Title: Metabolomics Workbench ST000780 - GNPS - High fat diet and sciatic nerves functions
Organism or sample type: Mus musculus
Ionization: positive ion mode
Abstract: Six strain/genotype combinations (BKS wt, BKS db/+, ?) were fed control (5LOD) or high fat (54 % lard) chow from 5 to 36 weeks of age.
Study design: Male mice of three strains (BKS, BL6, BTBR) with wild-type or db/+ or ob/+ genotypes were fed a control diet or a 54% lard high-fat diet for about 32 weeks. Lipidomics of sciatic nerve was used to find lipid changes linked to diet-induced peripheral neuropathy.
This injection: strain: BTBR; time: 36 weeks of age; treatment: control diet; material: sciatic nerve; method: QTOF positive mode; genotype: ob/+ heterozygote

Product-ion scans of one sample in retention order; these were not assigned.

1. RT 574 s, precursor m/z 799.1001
799.1060; 139 / 605.0726; 287 / 587.0586; 56 / 411.0463; 999 / 217.0181; 578

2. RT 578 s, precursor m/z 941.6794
941.6771; 722 / 195.0360; 999 / 116.9683; 47

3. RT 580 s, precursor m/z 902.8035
885.7555; 327 / 872.7088; 55 / 844.6760; 534 / 717.6727; 505 / 631.5290; 262 / 629.5125; 131
617.5111; 45 / 615.4971; 57 / 605.5139; 92 / 603.5013; 999 / 589.5188; 102 / 575.5009; 314
196.0394; 56 / 195.0356; 423 / 184.0725; 60

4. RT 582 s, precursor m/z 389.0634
389.0646; 59 / 371.0551; 193 / 195.0362; 999 / 134.9782; 41 / 116.9683; 281

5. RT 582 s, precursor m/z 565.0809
565.0789; 90 / 371.0541; 999 / 329.0073; 130 / 310.9971; 48 / 195.0363; 265

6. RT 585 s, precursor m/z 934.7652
917.7629; 52 / 899.7825; 106 / 876.7041; 46 / 874.5962; 43 / 849.6946; 74 / 849.6711; 52
772.6615; 43 / 663.5554; 98 / 661.5272; 47 / 635.5207; 999 / 619.5371; 91 / 617.5449; 142
603.5338; 860 / 601.5012; 43 / 597.4890; 62 / 577.5202; 64 / 575.5160; 46 / 575.4952; 113
493.3829; 62 / 59.0626; 237

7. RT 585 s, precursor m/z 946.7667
946.7696; 999 / 911.8004; 29 / 888.7303; 14 / 846.6826; 14 / 843.7280; 11 / 801.6777; 104
800.6800; 25 / 790.6539; 40 / 789.6395; 17 / 783.6478; 61 / 761.6564; 37 / 759.6401; 13
677.5611; 13 / 629.5486; 16 / 617.5192; 15 / 603.5374; 30 / 601.5177; 168 / 600.5099; 14
599.5012; 41 / 533.4279; 15 / 507.3674; 28 / 505.4268; 26 / 503.4099; 47 / 501.3923; 41
493.3882; 59 / 491.3730; 81 / 463.3781; 11 / 262.2297; 13

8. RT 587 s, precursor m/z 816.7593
814.0840; 54 / 799.6797; 403 / 781.6689; 97 / 601.5179; 311 / 599.5024; 125 / 577.5182; 76
575.5021; 353 / 573.4860; 779 / 571.4712; 510 / 549.4866; 95 / 547.4709; 580 / 545.4546; 999
543.4405; 241 / 521.4550; 611 / 519.4394; 636 / 517.4244; 276 / 337.2734; 43 / 311.2581; 71
261.2219; 78 / 184.0737; 54

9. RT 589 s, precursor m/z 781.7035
781.6926; 999 / 764.6183; 22 / 746.6151; 54 / 578.5179; 13 / 577.5189; 36 / 565.4990; 11
549.4868; 106 / 535.4634; 28 / 527.4641; 16 / 523.4659; 18 / 523.4421; 13 / 521.4551; 175
510.4430; 8 / 509.4442; 9 / 508.4371; 22 / 495.4408; 125 / 493.4243; 113 / 475.3211; 17
467.4255; 25 / 467.3988; 9 / 389.2995; 7 / 262.2526; 10 / 223.0590; 13 / 211.2130; 11
59.0624; 50

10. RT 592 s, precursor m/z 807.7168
807.7120; 999 / 805.1988; 7 / 805.1071; 6 / 792.6838; 6 / 775.6779; 8 / 603.5316; 16
577.5291; 6 / 575.4968; 57 / 553.4736; 13 / 550.4693; 8 / 549.4840; 79 / 547.4681; 106
545.7009; 5 / 536.4623; 9 / 535.4644; 12 / 521.4504; 101 / 519.4356; 63 / 507.4229; 10
495.4360; 19 / 493.4209; 51 / 285.2445; 6 / 237.2240; 14 / 219.2087; 7 / 211.2023; 11
191.1790; 6 / 135.1152; 6 / 59.0627; 107

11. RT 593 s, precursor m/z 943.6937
943.6937; 546 / 883.6747; 63 / 547.4656; 56 / 195.0352; 999 / 116.9677; 50

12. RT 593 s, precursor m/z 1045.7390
1045.7346; 832 / 195.0357; 999 / 116.9671; 50

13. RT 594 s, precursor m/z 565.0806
565.0806; 81 / 371.0540; 999 / 329.0057; 143 / 310.9984; 52 / 195.0359; 259

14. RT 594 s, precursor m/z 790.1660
605.5438; 999 / 549.4943; 49 / 547.4962; 58 / 523.4721; 67 / 519.4415; 43 / 493.4209; 69
184.0730; 413

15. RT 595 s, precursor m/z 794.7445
777.6843; 81 / 579.5214; 41 / 577.5076; 200 / 576.5050; 123 / 551.4921; 366 / 550.4890; 284
549.4779; 712 / 548.4742; 505 / 547.4704; 146 / 523.4609; 999 / 522.4578; 944 / 521.4500; 653
520.4430; 342 / 519.4398; 107 / 497.4450; 101 / 496.4420; 106 / 495.4330; 176 / 494.4273; 142
493.4215; 55

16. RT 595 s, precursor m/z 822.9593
805.7065; 105 / 579.5174; 67 / 578.5129; 91 / 577.5026; 131 / 576.4962; 157 / 575.4955; 143
573.4829; 68 / 551.4843; 626 / 550.4807; 999 / 549.4769; 717 / 548.4724; 334 / 547.4653; 146
525.4690; 56 / 524.4659; 111 / 523.4573; 144 / 522.4529; 100 / 521.4498; 131 / 519.4367; 57

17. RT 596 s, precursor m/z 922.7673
922.7670; 999 / 777.6790; 70 / 776.6780; 20 / 766.6512; 34 / 759.6522; 20 / 746.6285; 13
737.6426; 31 / 735.6326; 18 / 722.6276; 12 / 653.5643; 16 / 651.5487; 12 / 605.5505; 24
603.5294; 39 / 577.5184; 156 / 575.4999; 70 / 509.3798; 29 / 507.3708; 15 / 505.4272; 11
503.4087; 47 / 493.3877; 110 / 491.3738; 24 / 481.3547; 13 / 479.4088; 21 / 477.3927; 30
467.3721; 67 / 465.3570; 27 / 463.3747; 12 / 313.2737; 14

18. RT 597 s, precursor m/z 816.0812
184.0723; 999 / 124.9972; 41

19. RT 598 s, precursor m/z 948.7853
948.7814; 999 / 803.6946; 88 / 802.6940; 17 / 792.6647; 41 / 791.6570; 17 / 790.6549; 13
785.6640; 41 / 773.6335; 14 / 771.6111; 13 / 763.6620; 52 / 761.6512; 17 / 748.6465; 14
679.5757; 19 / 617.5167; 15 / 603.5313; 203 / 601.5153; 83 / 533.4171; 23 / 509.3798; 31
507.3688; 27 / 505.4224; 40 / 504.4160; 12 / 503.4071; 87 / 493.3862; 185 / 491.3679; 53
465.3928; 18 / 463.3769; 13 / 449.3625; 18 / 339.2867; 15

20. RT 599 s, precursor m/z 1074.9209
1074.9178; 999 / 1056.9111; 910 / 630.6154; 186 / 612.6053; 53 / 264.2686; 46

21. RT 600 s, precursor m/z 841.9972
825.6928; 58 / 823.7231; 58 / 806.6780; 115 / 589.5132; 135 / 575.5226; 61 / 575.4990; 624
574.4932; 85 / 573.4977; 145 / 571.4765; 169 / 563.5244; 96 / 563.5090; 48 / 561.4856; 186
549.4865; 142 / 547.4670; 904 / 544.4493; 71 / 535.4709; 999 / 535.4438; 70 / 533.4518; 268
521.4590; 473 / 509.4452; 68 / 507.4423; 319 / 184.0728; 446 / 124.9994; 45

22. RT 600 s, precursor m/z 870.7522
870.7454; 519 / 867.9586; 67 / 853.7194; 799 / 835.7131; 153 / 601.5094; 84 / 599.4974; 830
575.4971; 338 / 575.0547; 70 / 573.4821; 999 / 571.4684; 385 / 337.2736; 75 / 311.2578; 67
263.2367; 117 / 261.2212; 72 / 245.2261; 43 / 237.2211; 48

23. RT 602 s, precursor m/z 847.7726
845.0279; 47 / 830.7211; 507 / 812.7073; 81 / 662.6148; 47 / 604.5250; 69 / 603.5235; 69
602.5145; 158 / 601.5084; 130 / 600.5046; 46 / 578.5128; 79 / 577.5092; 81 / 576.4965; 904
575.4930; 999 / 574.4875; 743 / 573.4812; 343 / 572.4738; 104 / 552.4957; 157 / 551.4925; 209
550.4839; 592 / 549.4789; 588 / 548.4722; 386 / 547.4648; 200 / 546.4574; 69

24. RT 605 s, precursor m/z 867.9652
850.7656; 102 / 850.7327; 817 / 837.7115; 949 / 837.6809; 999 / 832.7817; 303 / 808.7769; 299
808.6104; 498 / 808.5682; 100 / 684.6345; 367 / 612.8903; 911 / 601.5130; 172 / 600.4958; 172
599.4915; 86 / 597.4872; 342 / 595.4518; 513 / 580.5106; 84 / 579.5300; 169 / 578.5451; 169
578.5146; 169 / 563.7921; 333 / 552.5305; 247 / 551.5018; 329 / 551.4578; 329 / 547.4548; 328
523.4688; 481 / 117.1039; 227 / 90.0764; 199 / 88.0780; 338

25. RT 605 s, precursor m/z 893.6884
893.6867; 999 / 890.8194; 32 / 876.7380; 60 / 875.6997; 390 / 858.7788; 27 / 858.7325; 29
858.7035; 20 / 858.6744; 22 / 846.6725; 18 / 833.6516; 18 / 811.6854; 39 / 690.6466; 22
621.5013; 23 / 620.5471; 28 / 619.5233; 27 / 597.4743; 19 / 595.4690; 37 / 594.5206; 48
578.5471; 33 / 578.5090; 37 / 577.5204; 18 / 576.3779; 27 / 575.4915; 57 / 573.4951; 40

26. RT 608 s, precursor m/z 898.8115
881.7477; 839 / 863.7315; 106 / 627.5185; 43 / 603.5236; 420 / 602.5203; 363 / 601.5111; 999
600.5045; 594 / 599.4966; 701 / 598.4894; 350 / 597.4850; 106 / 577.5079; 44 / 576.5032; 40
575.4943; 42

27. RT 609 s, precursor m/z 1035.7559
1035.7449; 800 / 849.7662; 41 / 847.7561; 44 / 841.6660; 72 / 616.6245; 75 / 265.2716; 52
264.2664; 83 / 195.0359; 999 / 116.9696; 46

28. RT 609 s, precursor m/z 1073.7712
1073.7664; 833 / 1070.4198; 43 / 195.0360; 999

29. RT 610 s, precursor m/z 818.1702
760.5878; 190 / 633.6050; 99 / 633.5738; 262 / 633.5623; 49 / 575.4936; 177 / 573.4897; 141
573.4761; 71 / 551.5181; 185 / 549.4948; 125 / 547.5205; 92 / 547.4623; 999 / 545.4667; 69
521.4893; 67 / 521.4561; 220 / 519.4468; 134 / 519.4158; 67 / 186.0741; 54 / 185.0984; 40
185.0791; 87 / 184.0740; 422

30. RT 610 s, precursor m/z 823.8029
806.7194; 84 / 580.5255; 57 / 579.5223; 70 / 578.5120; 332 / 577.5082; 315 / 576.5048; 159
552.4961; 798 / 551.4936; 999 / 550.4855; 986 / 549.4788; 752 / 548.4752; 336 / 547.4686; 76
526.4801; 62 / 525.4775; 102 / 524.4675; 237 / 523.4615; 260 / 522.4598; 154

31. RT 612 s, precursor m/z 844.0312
825.6867; 178 / 577.5298; 198 / 574.4721; 198 / 573.4966; 469 / 573.4791; 561 / 571.4807; 148
571.4705; 247 / 547.4792; 458 / 546.4482; 96 / 184.0732; 999

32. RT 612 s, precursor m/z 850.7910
848.0291; 40 / 833.7351; 185 / 605.5327; 70 / 604.5290; 92 / 603.5247; 61 / 579.5143; 685
578.5123; 999 / 577.5071; 929 / 576.4998; 656 / 575.4939; 348 / 574.4905; 117 / 553.4982; 255
552.4939; 432 / 551.4891; 537 / 550.4839; 531 / 549.4773; 337 / 548.4770; 123

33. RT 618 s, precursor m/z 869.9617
852.7242; 118 / 843.7257; 78 / 811.6434; 42 / 603.5275; 160 / 601.5115; 445 / 599.4976; 61
598.4780; 72 / 597.4872; 77 / 589.5131; 999 / 587.5017; 350 / 575.5013; 952 / 574.4927; 65
573.4888; 528 / 572.4747; 124 / 572.4513; 71 / 563.5009; 820 / 561.4868; 908 / 547.4716; 282
311.2617; 60 / 265.2526; 108 / 237.2251; 49 / 184.0715; 77

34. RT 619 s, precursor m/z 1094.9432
1094.9520; 309 / 1077.9374; 91 / 1076.9369; 999 / 900.7364; 127 / 795.6898; 197 / 794.6848; 84
648.6263; 85 / 630.6170; 117

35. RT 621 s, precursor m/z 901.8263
884.7686; 714 / 866.7548; 65 / 606.5427; 129 / 605.5424; 160 / 604.5308; 724 / 603.5261; 750
602.5177; 999 / 601.5120; 792 / 600.5057; 311 / 599.5014; 110 / 578.5162; 55 / 577.5107; 53
576.5053; 49 / 184.0733; 50

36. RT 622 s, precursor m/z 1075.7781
1075.7852; 999 / 881.7344; 107 / 880.7432; 53 / 195.0361; 833 / 116.9672; 52

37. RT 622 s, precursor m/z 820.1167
803.7031; 43 / 634.5733; 96 / 577.5114; 55 / 576.5057; 64 / 575.5042; 324 / 575.4749; 43
549.4869; 999 / 548.4734; 181 / 547.4853; 334 / 547.4650; 399 / 522.4591; 87 / 521.4659; 55
521.4484; 179 / 520.4522; 79 / 184.0736; 48

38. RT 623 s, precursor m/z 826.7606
826.7618; 999 / 581.5296; 45 / 580.5275; 60 / 579.5237; 44 / 555.5134; 62 / 554.5090; 115
553.4997; 258 / 552.4952; 320 / 551.4895; 245 / 550.4879; 82 / 527.4810; 27 / 526.4779; 46
525.4778; 43 / 524.4719; 23

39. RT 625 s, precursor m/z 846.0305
828.7678; 81 / 828.7012; 487 / 810.7258; 80 / 810.6874; 388 / 662.6247; 97 / 661.6015; 507
648.6011; 215 / 601.5342; 161 / 577.5242; 90 / 575.5338; 68 / 575.5014; 795 / 574.5154; 45
574.4888; 908 / 573.4838; 662 / 550.4875; 121 / 549.4831; 193 / 548.4926; 42 / 548.4749; 215
548.4537; 212 / 547.4755; 487 / 546.4654; 110 / 546.4501; 66 / 185.0899; 96 / 185.0767; 83
184.0967; 51 / 184.0735; 999 / 121.0981; 41 / 86.0951; 44

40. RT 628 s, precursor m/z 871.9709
854.7421; 368 / 854.7222; 212 / 836.7287; 56 / 686.5993; 168 / 603.5385; 63 / 601.5070; 199
600.5027; 779 / 599.5115; 151 / 599.4938; 374 / 598.4818; 117 / 576.5230; 128 / 576.5080; 218
575.4959; 440 / 574.4852; 916 / 573.4850; 689 / 572.4946; 77 / 572.4723; 306 / 571.4902; 76
571.4701; 82 / 185.0778; 70 / 184.0743; 999

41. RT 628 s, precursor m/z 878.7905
878.7915; 999 / 861.7660; 47 / 607.5412; 61 / 606.5418; 81 / 605.5312; 145 / 604.5269; 151
603.5238; 90 / 602.5198; 29 / 581.5277; 60 / 580.5255; 95 / 579.5175; 213 / 578.5110; 262
577.5063; 189 / 576.5042; 80 / 575.4970; 16

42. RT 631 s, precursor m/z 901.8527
898.9051; 64 / 884.7697; 551 / 866.7608; 98 / 604.5306; 627 / 603.5284; 539 / 602.5159; 999
601.5120; 778 / 600.5032; 67 / 340.2921; 41 / 339.2888; 69 / 265.2520; 59 / 263.2365; 66

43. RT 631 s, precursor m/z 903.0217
899.9082; 45 / 885.7766; 413 / 867.7664; 60 / 605.5368; 628 / 604.5341; 611 / 603.5212; 999
602.5178; 895 / 601.5152; 456 / 265.2519; 40

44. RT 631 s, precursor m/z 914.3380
905.7471; 231 / 897.7812; 62 / 623.5046; 63 / 617.5480; 211 / 615.5330; 227 / 613.8922; 171
612.8790; 485 / 611.8777; 797 / 610.8690; 999 / 609.8635; 930 / 608.8532; 82 / 604.5286; 48
601.5137; 194 / 592.5411; 42

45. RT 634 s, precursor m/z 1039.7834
1039.7811; 970 / 881.7537; 109 / 845.6697; 63 / 195.0361; 999 / 116.9685; 53

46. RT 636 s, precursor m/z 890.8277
873.7764; 158 / 619.5524; 112 / 618.5500; 86 / 617.5405; 127 / 616.5385; 68 / 605.5377; 517
604.5375; 366 / 603.5270; 471 / 602.5171; 215 / 593.5391; 268 / 592.5353; 237 / 591.5236; 999
590.5208; 862 / 589.5181; 232 / 577.5115; 307 / 576.5056; 151 / 575.5016; 112 / 265.2525; 42

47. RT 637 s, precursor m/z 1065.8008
1065.7863; 999 / 1047.9336; 36 / 908.7634; 42 / 907.7691; 402 / 883.7522; 66 / 881.7737; 41
878.8404; 33 / 877.8323; 66 / 877.7895; 74 / 876.7933; 41 / 871.6906; 37 / 850.7763; 32
627.5592; 93 / 627.5292; 153 / 605.5419; 55 / 604.5578; 46 / 603.5471; 68 / 603.5296; 47
601.5095; 27 / 577.5320; 33 / 577.5096; 33 / 195.0365; 619

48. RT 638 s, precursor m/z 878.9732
875.9846; 50 / 861.7791; 131 / 607.5539; 63 / 606.5532; 51 / 605.5375; 829 / 604.5350; 751
603.5327; 296 / 579.5212; 985 / 578.5186; 999 / 577.5158; 546 / 576.5058; 64

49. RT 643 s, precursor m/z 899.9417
882.7630; 487 / 864.7482; 53 / 604.5373; 157 / 603.5330; 108 / 602.5226; 999 / 601.5175; 477
600.5055; 780 / 599.5018; 409 / 578.5258; 41

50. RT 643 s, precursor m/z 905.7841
888.7983; 111 / 608.5571; 51 / 607.5554; 64 / 606.5420; 831 / 605.5386; 999 / 604.5358; 673
603.5306; 218

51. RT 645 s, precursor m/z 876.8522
873.9865; 49 / 859.7695; 138 / 605.5423; 173 / 603.5286; 752 / 579.5247; 89 / 579.0912; 81
578.5258; 64 / 577.5130; 999 / 576.5052; 56 / 575.5005; 213 / 265.2530; 68
